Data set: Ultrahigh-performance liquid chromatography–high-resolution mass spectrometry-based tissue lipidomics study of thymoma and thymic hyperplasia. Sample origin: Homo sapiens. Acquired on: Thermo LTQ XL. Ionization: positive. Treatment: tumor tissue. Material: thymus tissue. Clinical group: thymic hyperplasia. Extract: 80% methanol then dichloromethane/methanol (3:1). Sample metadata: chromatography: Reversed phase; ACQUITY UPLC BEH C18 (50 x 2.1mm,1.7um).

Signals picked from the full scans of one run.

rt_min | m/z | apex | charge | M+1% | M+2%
8.38 | 768.551 | 2.7e4 | - | - | -
8.40 | 750.540 | 1.2e4 | 1 | 43 | 22
8.40 | 820.618 | 8.9e3 | 1 | 36 | -
8.40 | 604.579 | 7.8e3 | 1 | 44 | -
8.40 | 311.330 | 5.2e3 | - | - | -
8.40 | 231.116 | 4.4e3 | - | - | -
8.40 | 198.679 | 4.2e3 | - | - | -
8.40 | 205.085 | 4.1e3 | - | - | -
8.40 | 111.055 | 3.1e3 | - | - | -
8.42 | 268.299 | 1.7e4 | 1 | 12 | -
8.43 | 769.554 | 1.1e4 | - | - | -
8.43 | 798.597 | 9.4e3 | 1 | 49 | -
8.43 | 608.371 | 3.9e3 | - | - | -
8.43 | 198.681 | 3.6e3 | - | - | -
8.43 | 708.577 | 3.6e3 | - | - | -
8.43 | 612.193 | 3.6e3 | - | - | -
8.45 | 175.163 | 4.9e3 | - | - | -
8.45 | 269.284 | 3.9e3 | - | - | -
8.45 | 429.308 | 3.2e3 | - | - | -
8.47 | 663.452 | 6.8e4 | 1 | 30 | 8
8.47 | 807.613 | 7.2e3 | 1 | 52 | -
8.47 | 709.543 | 6.7e3 | - | - | -
8.47 | 198.675 | 4.7e3 | - | - | -
8.47 | 102.125 | 4.5e3 | - | - | -
8.49 | 836.614 | 2.1e4 | - | - | -
8.49 | 709.483 | 6.7e3 | - | - | -
8.49 | 551.301 | 4.9e3 | 1 | 34 | -
8.49 | 744.555 | 4.1e3 | - | - | -
8.49 | 773.534 | 3.9e3 | 1 | 64 | -
8.49 | 721.503 | 3.6e3 | - | - | -
8.50 | 764.571 | 1.8e4 | 1 | 43 | 11
8.50 | 906.603 | 1.3e4 | 1 | 39 | -
8.50 | 754.534 | 1.1e4 | 1 | 45 | -
8.50 | 777.566 | 5.7e3 | 1 | 62 | -
8.50 | 734.524 | 4.8e3 | 1 | 71 | -
8.50 | 685.433 | 4.7e3 | 1 | 44 | -
8.50 | 687.572 | 4.3e3 | - | - | -
8.50 | 775.550 | 4.0e3 | - | - | -
8.50 | 794.692 | 3.2e3 | - | - | -
8.50 | 402.392 | 3.1e3 | - | - | -
8.52 | 582.507 | 1.6e4 | - | - | -
8.52 | 708.537 | 1.5e4 | - | - | -
8.52 | 747.613 | 1.1e4 | 1 | 25 | -
8.52 | 680.505 | 5.7e3 | - | - | -
8.52 | 708.562 | 4.5e3 | - | - | -
8.52 | 731.487 | 4.3e3 | 1 | 45 | -
8.52 | 708.459 | 3.9e3 | 1 | 67 | -
8.52 | 128.070 | 3.3e3 | - | - | -
8.52 | 708.435 | 3.3e3 | - | - | -
8.54 | 837.617 | 9.2e3 | - | - | -
8.56 | 610.538 | 2.7e4 | 1 | 39 | 6
8.56 | 773.610 | 5.7e3 | 1 | 32 | -
8.56 | 294.981 | 4.5e3 | - | - | -
8.56 | 607.380 | 3.6e3 | - | - | -
8.57 | 478.291 | 2.1e4 | 1 | 19 | -
8.57 | 583.510 | 5.6e3 | 1 | 29 | -
8.57 | 607.370 | 4.4e3 | - | - | -
8.57 | 186.148 | 3.9e3 | - | - | -
8.57 | 198.679 | 3.5e3 | - | - | -
8.57 | 495.227 | 3.3e3 | - | - | -
8.59 | 686.568 | 7.7e3 | - | - | -
8.59 | 658.538 | 6.4e3 | 1 | 39 | -
8.61 | 196.785 | 7.0e3 | - | - | -
8.61 | 125.070 | 4.6e3 | - | - | -
8.63 | 719.603 | 3.9e3 | - | - | -
8.63 | 123.091 | 3.5e3 | - | - | -
8.65 | 139.122 | 2.1e4 | - | - | -
8.65 | 712.584 | 4.7e3 | 1 | 69 | -
8.66 | 113.107 | 6.9e4 | 1 | 5 | -
8.66 | 111.091 | 4.4e4 | 1 | 5 | -
8.66 | 116.143 | 3.8e4 | - | - | -
8.66 | 117.138 | 2.6e4 | - | - | -
8.66 | 100.111 | 2.0e4 | - | - | -
8.66 | 103.122 | 8.8e3 | - | - | -
8.68 | 636.554 | 5.0e4 | 1 | 30 | 5
8.68 | 171.149 | 3.8e4 | - | - | -
8.68 | 130.158 | 1.9e4 | - | - | -
8.68 | 139.050 | 4.0e3 | - | - | -
8.68 | 325.219 | 3.8e3 | - | - | -
8.70 | 608.523 | 3.0e4 | - | - | -
8.70 | 378.999 | 5.1e3 | - | - | -
8.74 | 726.542 | 1.7e4 | 1 | 37 | 15
8.74 | 196.789 | 6.6e3 | - | - | -
8.74 | 862.627 | 4.6e3 | 1 | 35 | -
8.76 | 538.530 | 3.5e3 | - | - | -
8.76 | 735.516 | 3.4e3 | - | - | -
8.77 | 560.499 | 3.3e3 | - | - | -
8.79 | 752.555 | 1.8e4 | - | - | -
8.79 | 196.783 | 9.4e3 | - | - | -
8.79 | 838.555 | 6.8e3 | 1 | 58 | -
8.79 | 682.361 | 3.5e3 | - | - | -
8.81 | 700.526 | 4.9e4 | 1 | 34 | -
8.81 | 520.506 | 1.3e4 | 1 | 42 | -
8.81 | 735.667 | 3.8e3 | - | - | -
8.82 | 734.510 | 1.6e4 | 1 | 47 | -
8.82 | 734.485 | 1.3e4 | 1 | 52 | -
8.82 | 735.470 | 6.6e3 | - | - | -
8.82 | 736.608 | 5.6e3 | - | - | -
8.82 | 735.660 | 5.5e3 | - | - | -
8.84 | 756.549 | 2.3e4 | 1 | 44 | -
8.84 | 850.534 | 1.9e4 | 1 | 46 | -
8.84 | 734.476 | 1.3e4 | 1 | 46 | 21
8.84 | 609.526 | 1.2e4 | - | - | -
8.84 | 734.416 | 9.8e3 | 3 | 90 | -
8.84 | 753.558 | 9.1e3 | - | - | -
8.84 | 734.709 | 6.8e3 | - | - | -
8.84 | 799.599 | 6.6e3 | - | - | -
8.84 | 734.426 | 6.2e3 | 3 | 108 | -
8.84 | 734.856 | 4.9e3 | 2 | 68 | -
8.84 | 734.810 | 4.6e3 | - | - | -
8.84 | 735.415 | 4.5e3 | - | - | -
8.84 | 734.832 | 3.9e3 | 2 | 81 | -
8.84 | 918.521 | 3.7e3 | - | - | -
8.84 | 183.770 | 3.4e3 | - | - | -
8.84 | 733.567 | 3.2e3 | - | - | -
8.86 | 890.526 | 4.7e3 | - | - | -
8.86 | 734.786 | 4.3e3 | - | - | -
8.86 | 702.533 | 4.2e3 | - | - | -
8.86 | 772.520 | 4.2e3 | - | - | -
8.86 | 520.491 | 3.4e3 | - | - | -
8.86 | 735.723 | 3.2e3 | - | - | -
8.87 | 183.644 | 1.3e4 | - | - | -
8.87 | 273.493 | 1.0e4 | - | - | -
8.87 | 735.635 | 8.8e3 | - | - | -
8.87 | 735.623 | 7.3e3 | - | - | -
8.87 | 734.800 | 5.1e3 | - | - | -
8.87 | 618.179 | 4.1e3 | - | - | -
8.87 | 735.377 | 4.0e3 | - | - | -
8.89 | 798.596 | 1.3e4 | - | - | -
8.89 | 801.565 | 8.1e3 | 1 | 29 | -
8.89 | 198.677 | 8.1e3 | - | - | -
8.89 | 183.895 | 5.5e3 | - | - | -
8.89 | 734.825 | 4.2e3 | - | - | -
8.89 | 984.514 | 3.9e3 | - | - | -
8.89 | 734.314 | 3.5e3 | 2 | 108 | -
8.89 | 734.924 | 3.1e3 | 2 | 141 | -
8.91 | 734.658 | 1.3e4 | - | - | -
8.91 | 734.672 | 1.0e4 | - | - | -
8.91 | 822.540 | 5.9e3 | - | - | -
8.91 | 794.701 | 5.8e3 | - | - | -
8.91 | 100.075 | 5.1e3 | - | - | -
8.91 | 753.584 | 4.9e3 | - | - | -
8.92 | 814.556 | 5.3e4 | 1 | 37 | 16
8.92 | 734.633 | 2.1e4 | - | - | -
8.92 | 734.516 | 2.0e4 | 1 | 61 | -
8.92 | 734.693 | 8.8e3 | - | - | -
8.92 | 735.510 | 8.5e3 | - | - | -
8.92 | 198.674 | 8.2e3 | - | - | -
8.92 | 734.279 | 4.7e3 | 2 | 116 | -
8.92 | 241.482 | 4.1e3 | - | - | -
8.92 | 191.085 | 3.4e3 | - | - | -
8.94 | 760.547 | 6.7e4 | 1 | 43 | -
8.94 | 734.603 | 5.7e4 | 1 | 50 | -
8.94 | 734.611 | 2.6e4 | - | - | -
8.94 | 735.550 | 1.9e4 | - | - | -
8.94 | 734.650 | 1.4e4 | - | - | -
8.94 | 734.495 | 1.3e4 | - | - | -
8.94 | 738.578 | 1.1e4 | - | - | -
8.94 | 760.468 | 1.0e4 | 1 | 75 | -
8.94 | 731.640 | 9.9e3 | - | - | -
8.94 | 730.538 | 8.2e3 | 1 | 74 | -
8.94 | 731.572 | 6.6e3 | 1 | 54 | -
8.94 | 735.437 | 5.5e3 | - | - | -
8.94 | 734.386 | 5.2e3 | - | - | -
8.94 | 783.057 | 4.5e3 | - | - | -
8.94 | 794.721 | 4.2e3 | - | - | -
8.94 | 186.976 | 3.3e3 | - | - | -
8.94 | 734.325 | 3.2e3 | - | - | -
8.95 | 186.854 | 5.7e3 | - | - | -
8.95 | 760.955 | 4.5e3 | - | - | -
8.95 | 761.095 | 4.4e3 | - | - | -
8.95 | 761.107 | 4.0e3 | - | - | -
8.97 | 760.656 | 3.5e4 | 1 | 44 | 11
8.97 | 768.549 | 2.9e4 | 1 | 54 | -
8.97 | 760.505 | 2.7e4 | - | - | -
8.97 | 761.509 | 2.1e4 | - | - | -
8.97 | 761.541 | 2.0e4 | - | - | -
8.97 | 760.475 | 1.4e4 | 1 | 53 | -
8.97 | 763.609 | 1.4e4 | - | - | -
8.97 | 799.540 | 3.9e3 | - | - | -
8.97 | 761.310 | 3.7e3 | - | - | -
8.99 | 761.554 | 5.0e4 | 1 | 23 | -
8.99 | 760.639 | 3.2e4 | - | - | -
8.99 | 735.613 | 1.2e4 | - | - | -
8.99 | 760.271 | 5.3e3 | - | - | -
8.99 | 768.565 | 5.0e3 | - | - | -
8.99 | 779.555 | 4.8e3 | - | - | -
8.99 | 198.671 | 4.5e3 | - | - | -
8.99 | 761.081 | 3.5e3 | - | - | -
8.99 | 761.878 | 3.2e3 | - | - | -
9.00 | 760.670 | 2.1e4 | 1 | 50 | 18
9.00 | 760.493 | 2.0e4 | 1 | 75 | -
9.00 | 760.681 | 1.9e4 | 1 | 54 | -
9.00 | 810.647 | 1.8e4 | - | - | -
9.00 | 760.414 | 1.1e4 | 3 | 126 | -
9.00 | 760.832 | 8.6e3 | 2 | 69 | -
9.00 | 760.391 | 8.3e3 | 3 | 126 | -
9.00 | 760.853 | 6.9e3 | 2 | 56 | -
9.00 | 760.366 | 6.8e3 | 1 | 76 | -
9.00 | 760.901 | 6.6e3 | 2 | 86 | -
9.00 | 916.542 | 6.3e3 | - | - | -
9.00 | 761.044 | 5.1e3 | 3 | 102 | -
9.00 | 760.263 | 4.7e3 | - | - | -
9.00 | 761.136 | 4.4e3 | 3 | 170 | -
9.00 | 761.058 | 4.4e3 | 3 | 129 | -
9.00 | 1162.360 | 3.2e3 | - | - | -
9.02 | 196.789 | 1.6e4 | - | - | -
9.02 | 810.656 | 1.2e4 | - | - | -
9.02 | 761.011 | 6.4e3 | 3 | 71 | -
9.02 | 798.538 | 6.1e3 | - | - | -
9.02 | 760.995 | 4.6e3 | 1 | 73 | -
9.02 | 760.152 | 4.3e3 | - | - | -
9.02 | 760.946 | 4.2e3 | 3 | 99 | -
9.02 | 762.536 | 4.1e3 | - | - | -
9.02 | 760.244 | 3.8e3 | - | - | -
9.02 | 196.868 | 3.7e3 | - | - | -
9.02 | 760.188 | 3.1e3 | - | - | -
9.03 | 761.610 | 6.4e4 | 1 | 17 | -
9.03 | 190.148 | 2.0e4 | - | - | -
9.03 | 190.399 | 9.2e3 | - | - | -
9.03 | 760.859 | 7.1e3 | 3 | 73 | -
9.03 | 759.583 | 7.0e3 | - | - | -
9.03 | 760.285 | 6.9e3 | 2 | 125 | -
9.03 | 794.707 | 6.9e3 | - | - | -
9.03 | 760.843 | 6.5e3 | 3 | 79 | -
9.03 | 760.352 | 6.3e3 | 3 | 210 | -
9.03 | 190.274 | 6.1e3 | - | - | -
9.03 | 760.964 | 5.9e3 | 2 | 129 | -
9.03 | 760.917 | 5.9e3 | 3 | 76 | -
9.03 | 811.528 | 5.8e3 | - | - | -
9.03 | 760.936 | 5.6e3 | 3 | 69 | -
9.03 | 810.705 | 5.5e3 | - | - | -
9.03 | 944.537 | 5.5e3 | 1 | 69 | -
9.03 | 1010.529 | 4.4e3 | 1 | 70 | -
9.03 | 761.239 | 4.2e3 | 2 | 141 | -
9.03 | 890.652 | 4.0e3 | - | - | -
9.03 | 761.181 | 3.6e3 | - | - | -
9.05 | 782.563 | 3.9e4 | 1 | 54 | -
9.05 | 876.550 | 2.5e4 | 1 | 44 | -
9.05 | 196.793 | 1.6e4 | - | - | -
9.05 | 283.741 | 1.4e4 | - | - | -
9.05 | 198.679 | 1.0e4 | - | - | -
9.05 | 771.572 | 7.4e3 | 2 | 98 | -
9.05 | 760.320 | 6.4e3 | 2 | 117 | -
9.05 | 761.261 | 4.6e3 | 2 | 124 | -
9.05 | 760.984 | 4.5e3 | 1 | 75 | -
9.05 | 810.722 | 4.4e3 | - | - | -
9.05 | 754.531 | 3.8e3 | - | - | -
9.05 | 844.534 | 3.4e3 | - | - | -
9.05 | 939.620 | 3.4e3 | - | - | -
9.06 | 760.631 | 5.2e4 | - | - | -
9.06 | 760.530 | 4.0e4 | 1 | 48 | 16
9.06 | 760.712 | 1.8e4 | 1 | 39 | -
9.06 | 811.563 | 1.6e4 | 1 | 24 | -
9.06 | 810.541 | 1.5e4 | 1 | 49 | -
9.06 | 759.633 | 9.9e3 | - | - | -
9.06 | 811.654 | 8.9e3 | - | - | -
9.06 | 810.509 | 7.4e3 | - | - | -
9.06 | 760.359 | 7.0e3 | 3 | 186 | -
9.06 | 810.740 | 5.9e3 | - | - | -
9.06 | 760.891 | 5.9e3 | - | - | -
9.06 | 763.027 | 5.6e3 | - | - | -
9.06 | 760.310 | 5.3e3 | 2 | 139 | -
9.06 | 810.473 | 5.2e3 | - | - | -
9.08 | 760.646 | 4.3e4 | 1 | 43 | 13
9.08 | 564.532 | 1.3e4 | 1 | 36 | -
9.08 | 760.704 | 1.1e4 | 1 | 78 | -
9.08 | 811.668 | 8.6e3 | - | - | -
9.08 | 760.406 | 8.4e3 | 3 | 95 | -
9.08 | 760.342 | 7.5e3 | - | - | -
9.08 | 927.570 | 5.0e3 | - | - | -
9.08 | 196.251 | 4.8e3 | - | - | -
9.08 | 761.409 | 4.5e3 | 3 | 121 | -
9.08 | 790.545 | 3.6e3 | - | - | -
9.10 | 196.786 | 1.8e4 | - | - | -
9.10 | 814.609 | 1.1e4 | - | - | -
9.10 | 848.554 | 9.5e3 | 1 | 47 | -
9.10 | 198.677 | 9.4e3 | - | - | -
9.10 | 202.652 | 8.3e3 | - | - | -
9.10 | 761.692 | 7.0e3 | - | - | -
9.10 | 429.277 | 6.9e3 | - | - | -
9.10 | 833.582 | 6.9e3 | - | - | -
9.10 | 965.870 | 5.5e3 | - | - | -
9.10 | 784.584 | 4.7e3 | 1 | 57 | -
9.10 | 796.583 | 4.6e3 | - | - | -
9.10 | 196.708 | 4.6e3 | - | - | -
9.10 | 241.470 | 4.2e3 | - | - | -
9.10 | 202.903 | 4.0e3 | - | - | -
9.10 | 655.466 | 3.8e3 | - | - | -
9.10 | 1142.289 | 3.7e3 | - | - | -
9.10 | 315.389 | 3.5e3 | - | - | -
9.11 | 783.634 | 2.5e4 | 1 | 45 | 12
9.11 | 794.567 | 1.4e4 | 1 | 51 | -
9.11 | 762.551 | 9.7e3 | - | - | -
9.11 | 760.299 | 7.0e3 | 2 | 131 | -
9.11 | 761.449 | 6.8e3 | - | - | -
9.11 | 744.602 | 5.5e3 | - | - | -
9.11 | 760.868 | 5.3e3 | - | - | -
9.11 | 198.686 | 4.9e3 | - | - | -
9.11 | 811.698 | 4.2e3 | - | - | -
9.11 | 706.572 | 4.0e3 | - | - | -
9.13 | 786.624 | 2.1e4 | - | - | -
9.13 | 810.531 | 9.6e3 | 1 | 75 | -
9.13 | 810.658 | 9.2e3 | - | - | -
9.13 | 761.210 | 3.3e3 | - | - | -
9.13 | 944.549 | 3.3e3 | - | - | -
9.13 | 821.072 | 3.3e3 | - | - | -
9.14 | 760.648 | 3.7e4 | 1 | 43 | -
9.14 | 760.532 | 3.0e4 | - | - | -
9.14 | 810.524 | 1.4e4 | 1 | 50 | -
9.14 | 832.578 | 1.1e4 | - | - | -
9.14 | 926.565 | 8.2e3 | - | - | -
9.14 | 810.729 | 4.9e3 | - | - | -
9.14 | 762.633 | 4.3e3 | - | - | -
9.18 | 787.565 | 6.0e3 | - | - | -
9.18 | 429.282 | 4.6e3 | - | - | -
9.18 | 810.488 | 4.3e3 | - | - | -
9.18 | 761.696 | 3.3e3 | - | - | -
9.19 | 810.542 | 6.4e3 | - | - | -
9.19 | 759.571 | 4.6e3 | - | - | -
9.19 | 810.694 | 4.2e3 | - | - | -
9.21 | 198.681 | 7.2e3 | - | - | -
9.21 | 962.761 | 3.2e3 | - | - | -
9.23 | 796.618 | 1.2e4 | 1 | 45 | -
9.23 | 786.642 | 1.1e4 | - | - | -
9.23 | 702.541 | 5.9e3 | 1 | 61 | -
9.24 | 636.555 | 9.4e3 | 1 | 63 | 15
9.26 | 782.603 | 3.3e3 | - | - | -
9.28 | 809.650 | 2.7e4 | 1 | 60 | -
9.29 | 566.548 | 8.2e3 | 1 | 47 | -
9.29 | 139.050 | 3.6e3 | - | - | -
9.29 | 118.122 | 3.2e3 | - | - | -
9.31 | 550.626 | 6.1e3 | - | - | -
9.31 | 378.999 | 3.5e3 | - | - | -
9.31 | 275.277 | 3.4e3 | - | - | -
9.31 | 973.786 | 3.3e3 | - | - | -
9.33 | 145.169 | 6.1e4 | 1 | 4 | -
9.33 | 324.216 | 1.5e4 | - | - | -
9.33 | 182.165 | 5.5e3 | - | - | -
9.33 | 746.568 | 4.3e3 | 1 | 55 | -
9.33 | 862.627 | 4.0e3 | 1 | 48 | -
9.33 | 946.767 | 3.8e3 | - | - | -
9.33 | 196.154 | 3.7e3 | - | - | -
9.35 | 436.341 | 5.3e4 | - | - | -
9.35 | 115.122 | 4.9e4 | - | - | -
9.35 | 708.510 | 4.0e4 | 1 | 45 | 10
9.35 | 494.563 | 3.3e3 | - | - | -
9.36 | 104.106 | 1.3e4 | - | - | -
9.36 | 600.517 | 3.2e3 | - | - | -
9.38 | 786.543 | 9.9e3 | 1 | 48 | -
9.38 | 196.789 | 9.1e3 | - | - | -
9.38 | 240.180 | 4.1e3 | - | - | -
9.38 | 294.981 | 3.2e3 | - | - | -
9.38 | 406.916 | 3.1e3 | - | - | -
9.38 | 159.149 | 3.1e3 | - | - | -
9.42 | 196.792 | 3.4e3 | - | - | -
9.44 | 114.110 | 3.4e3 | - | - | -
9.45 | 582.590 | 5.6e3 | - | - | -
9.45 | 568.564 | 4.7e3 | - | - | -
9.45 | 331.339 | 3.9e3 | - | - | -
9.45 | 812.647 | 3.6e3 | - | - | -
9.47 | 786.524 | 3.1e4 | - | - | -
9.47 | 787.682 | 9.3e3 | - | - | -
9.47 | 612.183 | 4.3e3 | - | - | -
9.47 | 537.533 | 3.2e3 | - | - | -
9.47 | 787.359 | 3.2e3 | 2 | 125 | -
9.49 | 786.544 | 2.8e4 | 1 | 50 | -
9.49 | 786.380 | 9.6e3 | 3 | 142 | -
9.49 | 787.007 | 4.7e3 | - | - | -
9.49 | 786.185 | 4.5e3 | - | - | -
9.50 | 787.633 | 3.9e4 | - | - | -
9.50 | 786.470 | 1.5e4 | - | - | -
9.50 | 786.438 | 1.0e4 | 3 | 105 | -
9.50 | 797.586 | 7.1e3 | 2 | 115 | -
9.50 | 965.634 | 5.5e3 | - | - | -
9.50 | 787.431 | 4.9e3 | 3 | 122 | -
9.50 | 786.206 | 4.3e3 | 1 | 71 | -
9.50 | 787.276 | 3.4e3 | - | - | -
9.50 | 128.070 | 3.4e3 | - | - | -
9.50 | 758.220 | 3.3e3 | - | - | -
9.50 | 788.837 | 3.2e3 | 3 | 165 | -
9.52 | 786.560 | 5.8e4 | 1 | 63 | 16
9.52 | 786.650 | 4.3e4 | 1 | 37 | 19
9.52 | 808.578 | 4.2e4 | 1 | 54 | -
9.52 | 786.533 | 3.8e4 | 1 | 47 | -
9.52 | 786.669 | 3.7e4 | 1 | 54 | 17
9.52 | 787.523 | 1.1e4 | - | - | -
9.52 | 874.570 | 1.0e4 | 1 | 50 | -
9.52 | 692.520 | 8.5e3 | 1 | 42 | -
9.52 | 789.626 | 8.4e3 | - | - | -
9.52 | 196.903 | 8.0e3 | - | - | -
9.52 | 786.338 | 7.9e3 | - | - | -
9.52 | 198.680 | 7.1e3 | - | - | -
9.52 | 786.885 | 6.6e3 | 2 | 58 | -
9.52 | 786.320 | 6.5e3 | 2 | 113 | -
9.52 | 786.283 | 5.8e3 | - | - | -
9.52 | 794.713 | 5.7e3 | - | - | -
9.52 | 842.577 | 5.2e3 | - | - | -
9.52 | 786.983 | 5.1e3 | 2 | 155 | -
9.52 | 786.916 | 4.7e3 | 2 | 108 | -
